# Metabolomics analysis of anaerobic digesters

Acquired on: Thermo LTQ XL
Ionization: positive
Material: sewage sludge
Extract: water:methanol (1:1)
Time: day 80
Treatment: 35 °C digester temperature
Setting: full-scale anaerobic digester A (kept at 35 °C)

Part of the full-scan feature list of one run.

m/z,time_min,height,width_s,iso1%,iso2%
325.049,12.91,1.0e4,11,-,-
123.091,12.92,2.6e5,31,-,-
464.306,12.92,1.1e4,46,-,-
610.175,12.92,1.1e4,5,-,-
164.171,12.92,1.1e4,28,-,-
273.167,12.92,9.5e3,7,-,-
96.921,12.94,3.1e4,40,-,-
268.099,12.94,2.6e4,7,-,-
83.060,12.95,9.9e3,28,-,-
274.274,12.95,8.0e3,6,-,-
289.110,12.95,7.9e3,6,-,-
611.171,12.95,7.4e3,10,-,-
270.093,12.97,8.7e3,20,-,-
286.122,12.98,2.4e4,11,-,-
382.028,12.98,2.1e4,20,-,-
402.047,12.98,1.3e4,19,-,-
178.125,13.00,5.5e4,64,-,-
449.216,13.00,3.1e4,72,-,-
269.099,13.00,1.2e4,8,-,-
207.158,13.00,9.6e3,22,-,-
243.287,13.00,9.1e3,31,-,-
114.091,13.01,1.6e4,17,-,-
198.950,13.01,8.2e3,8,-,-
286.098,13.03,1.2e4,12,-,-
286.105,13.04,2.8e4,7,-,-
146.018,13.04,1.1e4,13,-,-
105.995,13.04,1.0e4,9,-,-
77.004,13.04,8.8e3,19,-,-
178.125,13.06,5.3e4,14,-,-
289.113,13.06,1.5e4,5,-,-
123.091,13.09,3.0e5,12,-,-
269.101,13.09,1.4e4,8,-,-
306.264,13.09,1.1e4,12,-,-
146.094,13.10,1.6e4,24,-,-
330.077,13.10,1.5e4,16,-,-
326.067,13.12,6.4e4,12,-,-
398.002,13.12,8.9e3,4,-,-
193.143,13.12,7.3e3,11,-,-
345.170,13.13,1.9e4,5,-,-
98.975,13.13,7.5e3,5,-,-
164.102,13.16,1.6e4,13,-,-
305.156,13.16,9.3e3,37,-,-
164.106,13.18,5.3e4,12,-,-
118.086,13.18,3.6e4,54,-,-
286.123,13.18,2.4e4,4,-,-
114.892,13.18,1.3e4,25,-,-
164.114,13.19,4.4e4,12,-,-
268.097,13.19,3.4e4,7,-,-
324.062,13.19,1.6e4,7,-,-
286.126,13.19,1.3e4,12,-,-
451.150,13.19,9.3e3,8,-,-
459.136,13.21,8.9e3,9,-,-
508.331,13.22,9.8e3,23,-,-
194.581,13.22,8.9e3,26,-,-
167.110,13.22,7.4e3,11,-,-
274.274,13.24,1.2e4,12,-,-
286.098,13.24,1.1e4,15,-,-
364.091,13.25,3.4e4,86,-,-
450.648,13.25,1.0e4,9,-,-
136.941,13.25,9.4e3,7,-,-
182.031,13.27,1.0e4,11,-,-
458.636,13.28,1.2e4,21,-,-
311.095,13.28,1.2e4,19,-,-
164.119,13.28,1.1e4,10,-,-
286.129,13.28,1.1e4,12,-,-
88.075,13.30,1.1e5,365,-,-
463.302,13.30,3.5e4,83,-,-
288.117,13.30,1.6e4,17,-,-
122.964,13.30,1.5e4,17,-,-
151.096,13.30,1.4e4,19,-,-
168.122,13.30,1.1e4,33,-,-
74.096,13.31,1.3e5,30,-,-
164.107,13.31,8.8e4,14,-,-
207.159,13.31,1.1e4,28,-,-
324.061,13.31,9.5e3,8,-,-
158.986,13.31,8.7e3,9,-,-
81.988,13.33,4.3e4,9,-,-
284.085,13.34,1.6e4,40,-,-
345.170,13.34,1.1e4,10,-,-
118.086,13.37,3.0e4,10,-,-
164.103,13.37,2.4e4,8,-,-
402.046,13.37,1.1e4,9,-,-
176.139,13.38,2.7e4,84,-,-
286.108,13.40,3.2e4,7,-,-
193.143,13.40,1.1e4,12,-,-
104.992,13.41,3.2e5,10,-,-
480.281,13.41,8.3e3,7,-,-
74.096,13.43,1.3e5,17,-,-
112.895,13.43,3.6e4,12,-,-
77.071,13.43,1.8e4,13,-,-
325.072,13.44,5.0e4,15,-,-
112.896,13.44,2.2e4,25,-,-
164.103,13.44,2.0e4,19,-,-
98.918,13.44,9.1e3,9,-,-
82.970,13.44,7.8e3,16,-,-
455.347,13.46,1.1e4,25,-,-
120.966,13.47,3.7e5,8,-,-
101.071,13.47,4.5e4,36,-,-
384.026,13.47,1.1e4,7,-,-
104.107,13.49,2.2e4,27,-,-
80.993,13.49,1.1e4,8,-,-
109.076,13.49,8.0e3,14,-,-
502.373,13.50,1.4e4,68,-,-
217.104,13.50,1.3e4,40,-,-
178.125,13.52,5.1e4,59,-,-
325.073,13.53,3.7e4,6,-,-
326.068,13.53,3.5e4,5,-,-
567.328,13.53,1.2e4,42,-,-
167.110,13.53,1.0e4,17,-,-
158.984,13.53,8.7e3,50,-,-
480.279,13.53,8.4e3,14,-,-
164.079,13.55,1.6e4,13,-,-
150.094,13.55,1.5e4,45,-,-
166.112,13.55,1.4e4,27,-,-
164.094,13.55,1.1e4,14,-,-
124.086,13.55,1.0e4,37,-,-
131.162,13.55,9.9e3,13,-,-
77.004,13.55,8.5e3,16,-,-
194.578,13.55,8.2e3,24,-,-
278.955,13.56,6.4e4,63,-,-
65.019,13.56,2.0e4,31,-,-
240.015,13.56,1.9e4,39,-,-
202.018,13.56,1.5e4,9,-,-
146.094,13.56,1.4e4,5,-,-
146.099,13.56,1.2e4,19,-,-
372.346,13.58,9.4e3,8,-,-
185.021,13.58,8.2e3,4,-,-
164.124,13.58,7.4e3,11,-,-
131.117,13.59,1.0e5,15,-,-
338.967,13.59,9.3e4,28,-,-
183.047,13.59,3.4e4,13,-,-
198.950,13.59,2.2e4,20,-,-
124.094,13.59,1.6e4,14,-,-
305.087,13.59,1.3e4,8,-,-
307.488,13.59,1.1e4,9,-,-
158.012,13.61,2.4e5,13,-,-
60.063,13.61,3.7e4,20,-,-
309.098,13.61,2.5e4,9,-,-
356.472,13.61,1.9e4,9,-,-
436.944,13.61,1.4e4,37,-,-
330.897,13.61,7.9e3,7,-,-
384.081,13.62,3.8e4,25,-,-
200.018,13.62,3.1e4,20,-,-
262.042,13.62,9.4e3,12,-,-
222.005,13.64,8.5e4,47,-,-
98.975,13.64,2.4e4,18,-,-
286.108,13.64,2.2e4,6,-,-
164.140,13.64,1.7e4,24,-,-
212.087,13.64,1.5e4,21,-,-
192.052,13.64,1.3e4,16,-,-
242.002,13.64,1.2e4,8,-,-
180.987,13.64,1.1e4,38,-,-
82.026,13.64,9.7e3,13,-,-
166.113,13.65,1.7e4,34,-,-
114.091,13.65,1.5e4,20,-,-
496.956,13.65,1.5e4,12,-,-
572.942,13.65,1.3e4,26,-,-
376.933,13.65,7.5e3,7,-,-
164.103,13.67,2.8e4,23,-,-
102.034,13.67,1.3e4,6,-,-
164.121,13.67,1.1e4,17,-,-
287.116,13.68,1.1e5,58,-,-
105.042,13.68,4.3e4,32,-,-
200.014,13.68,1.7e4,19,-,-
151.096,13.68,1.1e4,15,-,-
200.034,13.68,9.4e3,10,-,-
240.999,13.70,1.0e5,95,-,-
114.892,13.70,8.6e3,10,-,-
165.109,13.71,2.8e5,42,-,-
81.987,13.71,5.2e4,44,-,-
241.528,13.71,3.3e4,4,-,-
200.031,13.71,1.4e4,28,-,-
301.984,13.71,1.2e4,11,-,-
339.971,13.71,1.0e4,41,-,-
200.945,13.71,9.2e3,9,-,-
185.021,13.71,9.0e3,5,-,-
61.047,13.71,8.7e3,9,-,-
325.073,13.73,3.5e4,14,-,-
256.946,13.73,1.3e4,28,-,-
201.020,13.73,1.2e4,17,-,-
199.180,13.73,9.4e3,21,-,-
360.958,13.73,7.4e3,7,-,-
164.049,13.74,1.7e4,52,-,-
191.022,13.74,1.2e4,17,-,-
282.013,13.74,9.1e3,20,-,-
146.093,13.76,2.0e4,8,-,-
139.992,13.76,1.1e4,7,-,-
166.114,13.79,1.8e4,23,-,-
420.970,13.79,1.2e4,38,-,-
286.118,13.80,4.5e4,5,-,-
419.276,13.80,3.9e4,57,-,-
326.067,13.80,2.4e4,39,-,-
286.107,13.80,2.1e4,12,-,-
286.121,13.80,2.0e4,5,-,-
64.015,13.80,1.8e4,10,-,-
139.999,13.80,1.7e4,5,-,-
143.994,13.80,1.4e4,28,-,-
193.145,13.80,1.0e4,9,-,-
77.071,13.81,2.3e4,41,-,-
158.001,13.81,1.2e4,16,-,-
222.152,13.81,8.3e3,7,-,-
82.970,13.81,8.2e3,15,-,-
268.098,13.83,2.3e4,12,-,-
158.984,13.83,1.9e4,20,-,-
449.216,13.83,1.4e4,5,-,-
200.042,13.83,1.4e4,22,-,-
207.159,13.83,1.1e4,24,-,-
123.091,13.84,3.4e5,6,-,-
181.981,13.84,1.0e4,9,-,-
200.033,13.84,1.0e4,4,-,-
261.047,13.84,8.0e3,8,-,-
158.996,13.86,3.6e5,16,-,-
165.109,13.87,2.7e5,7,-,-
112.895,13.87,1.7e4,35,-,-
202.019,13.87,1.6e4,7,-,-
131.162,13.87,1.2e4,18,-,-
296.927,13.87,1.1e4,7,-,-
59.073,13.87,9.5e3,16,-,-
166.116,13.87,8.7e3,24,-,-
309.099,13.89,2.0e4,23,-,-
193.143,13.89,1.1e4,8,-,-
200.996,13.89,8.5e3,5,-,-
242.003,13.89,7.4e3,13,-,-
274.274,13.90,8.0e3,11,-,-
364.091,13.92,1.9e4,45,-,-
360.958,13.92,9.4e3,12,-,-
159.015,13.92,8.6e3,12,-,-
60.057,13.92,8.4e3,21,-,-
256.955,13.92,8.3e3,5,-,-
146.099,13.92,8.3e3,5,-,-
80.993,13.93,2.2e4,27,-,-
158.985,13.93,2.0e4,4,-,-
146.094,13.93,1.4e4,13,-,-
307.488,13.93,9.5e3,5,-,-
139.992,13.95,9.7e3,16,-,-
98.975,13.96,1.7e4,10,-,-
370.295,13.96,1.3e4,72,-,-
223.010,13.96,9.2e3,9,-,-
200.032,13.96,8.8e3,8,-,-
118.086,13.98,2.3e4,27,-,-
262.041,13.99,1.2e4,7,-,-
146.980,13.99,9.4e3,11,-,-
90.526,14.01,1.4e4,14,-,-
455.347,14.02,1.4e4,10,-,-
177.007,14.02,9.7e3,11,-,-
155.154,14.02,8.9e3,7,-,-
114.893,14.02,8.5e3,12,-,-
546.397,14.02,7.9e3,6,-,-
164.106,14.04,8.5e4,12,-,-
200.018,14.04,3.9e4,12,-,-
117.113,14.04,1.5e4,9,-,-
200.013,14.04,1.4e4,18,-,-
146.099,14.04,1.0e4,16,-,-
305.088,14.04,8.7e3,7,-,-
165.109,14.05,2.5e5,9,-,-
120.966,14.05,1.5e5,32,-,-
199.001,14.05,2.0e4,42,-,-
212.086,14.05,1.1e4,6,-,-
286.107,14.05,1.0e4,7,-,-
118.086,14.07,3.1e4,10,-,-
98.975,14.07,2.7e4,14,-,-
217.104,14.07,1.1e4,20,-,-
307.488,14.08,1.5e4,12,-,-
193.142,14.08,1.0e4,8,-,-
420.280,14.10,1.3e4,15,-,-
60.057,14.10,1.0e4,12,-,-
139.989,14.11,1.5e4,28,-,-
325.068,14.11,1.5e4,10,-,-
261.047,14.11,9.4e3,17,-,-
165.109,14.13,2.4e5,4,-,-
105.042,14.13,3.1e4,11,-,-
256.950,14.13,1.3e4,17,-,-
259.060,14.13,9.6e3,13,-,-
139.987,14.14,1.3e4,23,-,-
167.110,14.14,1.1e4,22,-,-
356.472,14.14,1.0e4,16,-,-
104.107,14.16,1.7e4,16,-,-
114.091,14.16,1.4e4,25,-,-
258.971,14.16,8.7e3,21,-,-
124.095,14.16,8.3e3,8,-,-
164.106,14.17,7.0e4,11,-,-
288.117,14.17,1.4e4,36,-,-
157.999,14.17,9.4e3,20,-,-
197.955,14.17,9.3e3,6,-,-
163.132,14.17,9.0e3,6,-,-
168.122,14.17,8.4e3,12,-,-
496.955,14.17,8.3e3,16,-,-
200.945,14.17,7.9e3,7,-,-
268.097,14.19,2.3e4,28,-,-
218.943,14.19,9.2e3,6,-,-
158.012,14.22,2.3e5,36,-,-
164.103,14.22,2.7e4,4,-,-
96.921,14.22,2.0e4,13,-,-
309.099,14.22,1.3e4,10,-,-
243.287,14.22,9.8e3,20,-,-
223.010,14.22,8.7e3,11,-,-
306.264,14.22,7.9e3,6,-,-
218.996,14.23,3.0e4,17,-,-
474.977,14.23,1.5e4,5,-,-
65.019,14.23,1.1e4,62,-,-
222.026,14.23,1.0e4,13,-,-
164.092,14.23,8.5e3,10,-,-
164.080,14.24,1.6e4,16,-,-
164.099,14.24,1.5e4,18,-,-
166.051,14.24,1.2e4,21,-,-
391.224,14.24,9.0e3,8,-,-
480.279,14.24,8.7e3,6,-,-
81.988,14.26,4.9e4,4,-,-
200.018,14.26,3.5e4,30,-,-
59.061,14.26,2.6e4,11,-,-
184.045,14.27,3.5e5,15,9,-
301.008,14.27,5.1e4,13,-,-
59.061,14.27,3.0e4,10,-,-
142.034,14.27,3.0e4,15,-,-
286.108,14.27,1.6e4,5,-,-
240.986,14.27,1.6e4,12,-,-
185.058,14.27,1.6e4,21,-,-
398.975,14.27,1.4e4,11,-,-
79.990,14.27,1.4e4,13,-,-
325.072,14.29,2.0e4,12,-,-
165.050,14.30,1.2e5,17,-,-
180.974,14.30,1.2e4,12,-,-
338.962,14.30,1.1e4,11,-,-
303.005,14.30,8.7e3,6,-,-
183.061,14.32,1.3e5,17,-,-
202.056,14.32,6.0e4,17,-,-
225.072,14.32,1.6e4,12,-,-
286.106,14.32,1.3e4,39,-,-
159.015,14.32,1.2e4,15,-,-
282.013,14.33,5.9e4,20,-,-
201.072,14.33,3.2e4,11,-,-
186.042,14.33,3.2e4,12,-,-
105.042,14.33,2.6e4,38,-,-
124.024,14.33,2.2e4,19,-,-
322.990,14.33,2.2e4,18,-,-
300.024,14.33,2.1e4,16,-,-
164.140,14.33,1.7e4,22,-,-
185.048,14.33,1.5e4,20,-,-
167.048,14.33,1.5e4,13,-,-
204.053,14.33,1.4e4,7,-,-
102.033,14.33,1.3e4,14,-,-
199.982,14.33,7.8e3,6,-,-
77.071,14.35,1.5e4,4,-,-
223.010,14.35,1.2e4,9,-,-
123.091,14.36,3.7e5,6,-,-
164.080,14.36,1.7e4,18,-,-
184.062,14.36,1.6e4,17,-,-
114.091,14.36,1.6e4,8,-,-
203.040,14.36,1.5e4,22,-,-
284.010,14.36,9.0e3,14,-,-
309.098,14.38,1.3e4,5,-,-
82.026,14.38,1.3e4,53,-,-
164.118,14.38,1.2e4,7,-,-
274.274,14.38,8.9e3,4,-,-
181.981,14.38,8.9e3,6,-,-
60.045,14.39,1.3e4,38,-,-
310.092,14.39,1.2e4,9,-,-
175.118,14.39,1.1e4,25,-,-
83.060,14.41,9.3e3,20,-,-
372.347,14.41,7.8e3,8,-,-
206.027,14.42,8.2e3,7,-,-
98.975,14.44,3.5e4,8,-,-
200.034,14.44,1.7e4,12,-,-
98.965,14.44,1.1e4,27,-,-
81.987,14.47,5.5e4,12,-,-
200.019,14.47,4.3e4,23,-,-
104.992,14.47,3.2e4,42,-,-
201.072,14.47,2.9e4,10,-,-
104.107,14.47,1.6e4,54,-,-
143.994,14.47,1.5e4,44,-,-
144.982,14.47,1.3e4,6,-,-
124.086,14.47,9.7e3,22,-,-
150.094,14.48,1.3e4,12,-,-
567.328,14.48,1.2e4,54,-,-
436.945,14.48,1.1e4,13,-,-
260.957,14.48,9.3e3,9,-,-
155.154,14.48,9.3e3,11,-,-
153.089,14.48,8.3e3,10,-,-
286.120,14.50,2.3e4,16,-,-
197.955,14.50,1.7e4,25,-,-
146.099,14.50,1.2e4,14,-,-
98.975,14.51,3.4e4,4,-,-
139.990,14.53,1.5e4,38,-,-
259.060,14.53,1.2e4,13,-,-
164.140,14.53,1.1e4,11,-,-
204.994,14.53,1.1e4,18,-,-
222.026,14.53,1.1e4,10,-,-
167.110,14.53,9.7e3,26,-,-
72.879,14.53,7.4e3,6,-,-
101.071,14.54,3.9e4,24,-,-
256.946,14.54,1.7e4,36,-,-
303.068,14.54,1.1e4,16,-,-
162.989,14.54,9.4e3,9,-,-
98.000,14.54,9.1e3,4,-,-
165.109,14.56,3.0e5,25,-,-
81.520,14.56,2.8e4,12,-,-
131.162,14.56,9.6e3,8,-,-
177.007,14.57,1.7e4,40,-,-
204.015,14.59,7.4e4,49,-,-
200.018,14.59,5.4e4,12,-,-
